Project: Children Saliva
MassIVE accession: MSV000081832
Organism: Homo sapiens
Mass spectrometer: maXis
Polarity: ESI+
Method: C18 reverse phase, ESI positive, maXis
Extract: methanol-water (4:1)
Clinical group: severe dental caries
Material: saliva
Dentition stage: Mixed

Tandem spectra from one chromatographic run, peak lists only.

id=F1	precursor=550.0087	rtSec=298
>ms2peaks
mass: 115.9598 | intensity: 27.0
mass: 166.9394 | intensity: 6.4
mass: 197.8391 | intensity: 6.4
mass: 205.9610 | intensity: 8.3
mass: 229.9152 | intensity: 6.2
mass: 292.9757 | intensity: 6.6
mass: 337.9515 | intensity: 6.7
mass: 339.9461 | intensity: 7.5
mass: 424.4793 | intensity: 6.5
mass: 433.9414 | intensity: 8.7
mass: 469.1512 | intensity: 7.1
mass: 508.9952 | intensity: 6.1
mass: 519.9252 | intensity: 7.1
mass: 526.0042 | intensity: 6.2
mass: 526.9913 | intensity: 100.0
mass: 527.4834 | intensity: 15.3
mass: 527.9903 | intensity: 18.8
mass: 538.5029 | intensity: 10.3
END

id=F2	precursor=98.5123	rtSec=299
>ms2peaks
mass: 77.9990 | intensity: 17.1
mass: 87.0043 | intensity: 26.8
mass: 89.5072 | intensity: 36.4
mass: 96.9998 | intensity: 5.1
mass: 98.5121 | intensity: 100.0
END

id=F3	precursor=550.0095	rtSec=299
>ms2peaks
mass: 95.0153 | intensity: 12.8
mass: 113.9642 | intensity: 13.8
mass: 115.9581 | intensity: 19.6
mass: 233.0009 | intensity: 8.4
mass: 246.9237 | intensity: 7.3
mass: 248.9166 | intensity: 8.7
mass: 277.1396 | intensity: 7.7
mass: 321.9256 | intensity: 14.3
mass: 377.2198 | intensity: 9.9
mass: 505.0790 | intensity: 8.4
mass: 509.4808 | intensity: 11.8
mass: 519.5125 | intensity: 7.3
mass: 526.9882 | intensity: 100.0
mass: 527.4993 | intensity: 28.1
mass: 528.0026 | intensity: 11.3
mass: 538.4962 | intensity: 35.1
mass: 539.4976 | intensity: 10.7
mass: 550.0149 | intensity: 19.5
END

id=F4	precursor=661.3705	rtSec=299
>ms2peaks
mass: 163.0737 | intensity: 14.3
mass: 177.0849 | intensity: 82.4
mass: 207.0975 | intensity: 46.7
mass: 207.1184 | intensity: 15.1
mass: 239.1289 | intensity: 22.3
mass: 283.1489 | intensity: 74.8
mass: 285.1625 | intensity: 11.6
mass: 315.1784 | intensity: 100.0
mass: 315.2162 | intensity: 12.2
mass: 316.1792 | intensity: 29.2
mass: 427.3596 | intensity: 14.9
mass: 442.7259 | intensity: 11.3
mass: 464.1531 | intensity: 13.6
mass: 553.4958 | intensity: 13.2
mass: 613.4042 | intensity: 10.7
mass: 614.1207 | intensity: 12.7
mass: 619.2150 | intensity: 10.5
mass: 629.3480 | intensity: 17.6
END

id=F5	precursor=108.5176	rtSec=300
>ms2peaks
mass: 77.9983 | intensity: 33.0
mass: 79.0128 | intensity: 5.3
mass: 86.0061 | intensity: 42.3
mass: 87.0062 | intensity: 46.7
mass: 87.9017 | intensity: 20.7
mass: 90.9458 | intensity: 33.0
mass: 96.0081 | intensity: 31.3
mass: 98.0144 | intensity: 100.0
END

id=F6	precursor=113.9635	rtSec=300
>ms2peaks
mass: 90.9505 | intensity: 11.2
mass: 113.9640 | intensity: 100.0
END

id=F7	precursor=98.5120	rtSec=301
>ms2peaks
mass: 77.9974 | intensity: 24.7
mass: 82.9960 | intensity: 78.8
mass: 87.0052 | intensity: 100.0
mass: 90.9875 | intensity: 38.5
mass: 91.1050 | intensity: 10.0
mass: 96.0088 | intensity: 24.1
END

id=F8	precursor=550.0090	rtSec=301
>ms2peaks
mass: 115.9585 | intensity: 63.8
mass: 164.9420 | intensity: 11.0
mass: 170.0079 | intensity: 10.8
mass: 208.1017 | intensity: 10.9
mass: 248.9136 | intensity: 10.8
mass: 297.9453 | intensity: 11.3
mass: 335.0350 | intensity: 10.4
mass: 341.8426 | intensity: 11.0
mass: 382.9467 | intensity: 12.0
mass: 451.9535 | intensity: 11.1
mass: 508.9806 | intensity: 10.2
mass: 509.4783 | intensity: 14.0
mass: 515.4833 | intensity: 10.9
mass: 526.9883 | intensity: 100.0
mass: 527.4918 | intensity: 43.8
mass: 538.4979 | intensity: 32.7
mass: 539.0006 | intensity: 11.7
mass: 539.5039 | intensity: 19.7
END

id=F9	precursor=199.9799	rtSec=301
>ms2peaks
mass: 106.9940 | intensity: 24.0
mass: 112.9589 | intensity: 17.7
mass: 113.9672 | intensity: 21.3
mass: 117.9753 | intensity: 18.6
mass: 135.9798 | intensity: 15.7
mass: 158.0020 | intensity: 100.0
mass: 158.9410 | intensity: 22.8
mass: 158.9796 | intensity: 23.0
mass: 176.9614 | intensity: 16.5
mass: 177.9641 | intensity: 16.7
mass: 177.9817 | intensity: 15.5
mass: 178.0066 | intensity: 20.6
mass: 182.9549 | intensity: 21.8
END

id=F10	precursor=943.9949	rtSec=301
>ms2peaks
mass: 134.9311 | intensity: 26.7
mass: 189.1282 | intensity: 22.8
mass: 252.9735 | intensity: 20.7
mass: 325.0421 | intensity: 24.2
mass: 338.0477 | intensity: 28.8
mass: 425.9003 | intensity: 29.5
mass: 538.7274 | intensity: 25.6
mass: 587.5471 | intensity: 26.3
mass: 650.8391 | intensity: 24.9
mass: 727.2059 | intensity: 19.7
mass: 747.3117 | intensity: 20.0
mass: 760.9095 | intensity: 30.9
mass: 761.5494 | intensity: 29.1
mass: 865.7608 | intensity: 21.1
mass: 867.9163 | intensity: 30.2
mass: 879.7745 | intensity: 23.5
mass: 940.0103 | intensity: 20.3
mass: 944.0038 | intensity: 100.0
END

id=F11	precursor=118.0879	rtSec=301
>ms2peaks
mass: 91.0539 | intensity: 10.2
mass: 110.9576 | intensity: 14.6
mass: 112.9810 | intensity: 9.8
mass: 118.0860 | intensity: 100.0
END

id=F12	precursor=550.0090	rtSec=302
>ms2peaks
mass: 117.9652 | intensity: 14.1
mass: 180.0444 | intensity: 18.8
mass: 229.9261 | intensity: 18.3
mass: 248.9902 | intensity: 16.1
mass: 272.9779 | intensity: 17.1
mass: 361.8556 | intensity: 15.0
mass: 370.9726 | intensity: 12.7
mass: 384.4701 | intensity: 15.2
mass: 423.4638 | intensity: 15.4
mass: 442.2116 | intensity: 18.2
mass: 517.9728 | intensity: 17.8
mass: 518.0040 | intensity: 12.9
mass: 525.9962 | intensity: 18.7
mass: 526.9945 | intensity: 100.0
mass: 527.4902 | intensity: 35.1
mass: 528.0034 | intensity: 24.6
mass: 528.5190 | intensity: 18.0
mass: 538.5045 | intensity: 62.5
END

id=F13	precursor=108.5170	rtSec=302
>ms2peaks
mass: 81.9366 | intensity: 4.9
mass: 87.0050 | intensity: 100.0
mass: 89.0082 | intensity: 8.4
mass: 90.9034 | intensity: 31.6
mass: 99.0128 | intensity: 51.6
mass: 99.9526 | intensity: 33.3
END

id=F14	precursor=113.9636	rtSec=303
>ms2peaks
mass: 100.9326 | intensity: 4.2
mass: 113.9641 | intensity: 100.0
END

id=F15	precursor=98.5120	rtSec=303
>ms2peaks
mass: 83.0015 | intensity: 23.1
mass: 87.0033 | intensity: 100.0
mass: 90.0102 | intensity: 18.9
END

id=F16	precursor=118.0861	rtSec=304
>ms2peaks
mass: 90.9022 | intensity: 13.8
mass: 118.0878 | intensity: 100.0
END

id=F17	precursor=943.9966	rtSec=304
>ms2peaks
mass: 125.0945 | intensity: 15.0
mass: 227.0550 | intensity: 13.0
mass: 269.1378 | intensity: 12.3
mass: 304.9152 | intensity: 18.1
mass: 330.9231 | intensity: 14.2
mass: 403.9506 | intensity: 12.6
mass: 563.2801 | intensity: 12.3
mass: 598.3000 | intensity: 13.5
mass: 632.4370 | intensity: 18.1
mass: 671.5231 | intensity: 14.5
mass: 702.8441 | intensity: 16.2
mass: 719.4637 | intensity: 17.4
mass: 757.6952 | intensity: 18.8
mass: 786.2035 | intensity: 17.4
mass: 882.1857 | intensity: 21.0
mass: 882.7900 | intensity: 14.7
mass: 890.3893 | intensity: 20.3
mass: 944.0022 | intensity: 100.0
END

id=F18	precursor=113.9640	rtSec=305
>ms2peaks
mass: 90.9477 | intensity: 9.3
mass: 113.9638 | intensity: 100.0
END

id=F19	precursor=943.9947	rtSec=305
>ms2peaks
mass: 282.9234 | intensity: 6.4
mass: 302.8826 | intensity: 12.3
mass: 327.0132 | intensity: 10.5
mass: 370.2158 | intensity: 7.2
mass: 401.0241 | intensity: 7.8
mass: 427.9143 | intensity: 10.0
mass: 570.7900 | intensity: 6.6
mass: 666.6648 | intensity: 9.0
mass: 717.6499 | intensity: 14.7
mass: 749.3917 | intensity: 10.6
mass: 776.6618 | intensity: 6.7
mass: 801.0934 | intensity: 9.1
mass: 827.1675 | intensity: 10.6
mass: 863.7137 | intensity: 7.7
mass: 882.4388 | intensity: 7.6
mass: 920.0290 | intensity: 6.5
mass: 925.9295 | intensity: 6.6
mass: 943.9959 | intensity: 100.0
END

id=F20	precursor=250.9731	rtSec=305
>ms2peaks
mass: 115.9597 | intensity: 100.0
mass: 118.0800 | intensity: 10.1
mass: 133.9692 | intensity: 15.9
mass: 146.9880 | intensity: 26.6
mass: 174.9361 | intensity: 5.8
mass: 205.1532 | intensity: 17.2
mass: 208.9171 | intensity: 30.5
mass: 209.0779 | intensity: 21.4
mass: 209.9450 | intensity: 38.0
mass: 211.1348 | intensity: 31.2
mass: 227.9547 | intensity: 14.9
mass: 228.9159 | intensity: 27.0
mass: 233.0742 | intensity: 15.6
mass: 245.9658 | intensity: 26.0
mass: 249.1506 | intensity: 21.1
END

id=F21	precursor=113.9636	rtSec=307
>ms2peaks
mass: 90.9469 | intensity: 4.4
mass: 113.9630 | intensity: 100.0
END

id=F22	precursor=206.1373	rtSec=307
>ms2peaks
mass: 116.9630 | intensity: 20.0
mass: 117.9674 | intensity: 13.8
mass: 125.9920 | intensity: 12.9
mass: 132.0875 | intensity: 12.7
mass: 142.1176 | intensity: 8.8
mass: 149.9394 | intensity: 3.4
mass: 174.1198 | intensity: 10.8
mass: 180.9990 | intensity: 8.2
mass: 181.9492 | intensity: 14.6
mass: 184.0770 | intensity: 13.6
mass: 203.0147 | intensity: 16.6
mass: 206.1385 | intensity: 100.0
END

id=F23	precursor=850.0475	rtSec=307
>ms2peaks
mass: 184.0720 | intensity: 15.1
mass: 222.0010 | intensity: 11.1
mass: 264.9523 | intensity: 11.4
mass: 298.9698 | intensity: 12.3
mass: 310.8820 | intensity: 11.2
mass: 357.9505 | intensity: 16.0
mass: 397.0007 | intensity: 11.1
mass: 412.8697 | intensity: 13.7
mass: 438.4670 | intensity: 13.7
mass: 451.9621 | intensity: 12.4
mass: 452.9290 | intensity: 11.4
mass: 464.0748 | intensity: 13.1
mass: 567.9662 | intensity: 11.7
mass: 637.9888 | intensity: 10.9
mass: 679.0588 | intensity: 13.1
mass: 808.0054 | intensity: 100.0
mass: 809.0394 | intensity: 14.1
mass: 809.1555 | intensity: 11.1
END

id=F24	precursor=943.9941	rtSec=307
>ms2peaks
mass: 142.0222 | intensity: 16.3
mass: 212.9771 | intensity: 17.3
mass: 291.1367 | intensity: 14.1
mass: 319.0894 | intensity: 13.1
mass: 373.9823 | intensity: 9.7
mass: 436.7372 | intensity: 11.2
mass: 452.0404 | intensity: 11.9
mass: 474.9845 | intensity: 12.4
mass: 500.7546 | intensity: 12.2
mass: 556.9531 | intensity: 21.7
mass: 601.0312 | intensity: 13.1
mass: 613.1940 | intensity: 9.5
mass: 678.4451 | intensity: 13.1
mass: 742.5966 | intensity: 11.2
mass: 799.8768 | intensity: 26.8
mass: 893.6654 | intensity: 22.9
mass: 928.3515 | intensity: 14.4
mass: 944.0001 | intensity: 100.0
END

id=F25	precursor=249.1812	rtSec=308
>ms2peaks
mass: 115.9582 | intensity: 31.8
mass: 116.0611 | intensity: 14.6
mass: 117.0925 | intensity: 24.0
mass: 128.9532 | intensity: 19.1
mass: 153.1370 | intensity: 20.7
mass: 154.9888 | intensity: 25.4
mass: 156.9880 | intensity: 20.7
mass: 173.0472 | intensity: 17.1
mass: 193.1126 | intensity: 26.5
mass: 204.1129 | intensity: 13.3
mass: 208.0542 | intensity: 29.3
mass: 227.9532 | intensity: 16.6
mass: 231.2248 | intensity: 3.3
mass: 245.9733 | intensity: 19.1
mass: 246.2891 | intensity: 9.4
mass: 249.1814 | intensity: 100.0
END

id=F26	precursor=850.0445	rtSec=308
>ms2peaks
mass: 140.9973 | intensity: 11.7
mass: 176.9561 | intensity: 13.6
mass: 223.1093 | intensity: 11.4
mass: 249.1312 | intensity: 12.2
mass: 317.9471 | intensity: 11.4
mass: 318.9189 | intensity: 11.9
mass: 385.8710 | intensity: 12.6
mass: 430.7988 | intensity: 16.3
mass: 441.2162 | intensity: 20.0
mass: 675.9764 | intensity: 27.0
mass: 676.9767 | intensity: 11.7
mass: 742.9738 | intensity: 18.0
mass: 768.9366 | intensity: 18.6
mass: 784.8975 | intensity: 15.3
mass: 807.9980 | intensity: 100.0
mass: 809.0167 | intensity: 29.6
mass: 809.9854 | intensity: 14.5
mass: 850.0515 | intensity: 46.4
END

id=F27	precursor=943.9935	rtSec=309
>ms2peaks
mass: 294.9465 | intensity: 13.4
mass: 361.1460 | intensity: 10.3
mass: 377.0364 | intensity: 7.7
mass: 462.3938 | intensity: 12.9
mass: 544.4412 | intensity: 12.5
mass: 579.3033 | intensity: 12.3
mass: 602.2749 | intensity: 8.5
mass: 624.7578 | intensity: 15.3
mass: 639.1477 | intensity: 7.9
mass: 666.2604 | intensity: 7.2
mass: 712.5372 | intensity: 12.9
mass: 712.8135 | intensity: 8.2
mass: 802.8101 | intensity: 10.2
mass: 827.0813 | intensity: 7.7
mass: 868.8032 | intensity: 10.3
mass: 885.4798 | intensity: 10.0
mass: 902.4966 | intensity: 9.2
mass: 943.9915 | intensity: 100.0
END

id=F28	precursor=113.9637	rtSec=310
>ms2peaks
mass: 112.9583 | intensity: 6.2
mass: 113.0721 | intensity: 12.1
mass: 113.9635 | intensity: 100.0
mass: 114.0913 | intensity: 36.9
mass: 114.1209 | intensity: 3.5
END

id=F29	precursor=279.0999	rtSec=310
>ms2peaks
mass: 85.1052 | intensity: 8.1
mass: 135.0799 | intensity: 10.8
mass: 136.0895 | intensity: 7.2
mass: 137.0895 | intensity: 5.6
mass: 205.0710 | intensity: 7.2
mass: 225.0864 | intensity: 4.1
mass: 237.1100 | intensity: 4.0
mass: 252.1684 | intensity: 3.7
mass: 277.1781 | intensity: 7.3
mass: 279.1003 | intensity: 100.0
END

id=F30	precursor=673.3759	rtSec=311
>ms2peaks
mass: 177.0884 | intensity: 85.6
mass: 178.0951 | intensity: 10.8
mass: 194.9344 | intensity: 4.2
mass: 207.0987 | intensity: 100.0
mass: 283.1520 | intensity: 99.7
mass: 284.1535 | intensity: 12.3
mass: 285.1601 | intensity: 5.3
mass: 329.1970 | intensity: 5.8
mass: 342.1834 | intensity: 4.3
mass: 359.2050 | intensity: 94.0
mass: 359.2480 | intensity: 4.6
mass: 360.2021 | intensity: 13.5
mass: 377.2049 | intensity: 9.7
mass: 388.2855 | intensity: 4.3
mass: 389.0538 | intensity: 4.4
mass: 413.9317 | intensity: 4.4
mass: 629.9094 | intensity: 3.9
mass: 673.3752 | intensity: 44.8
END
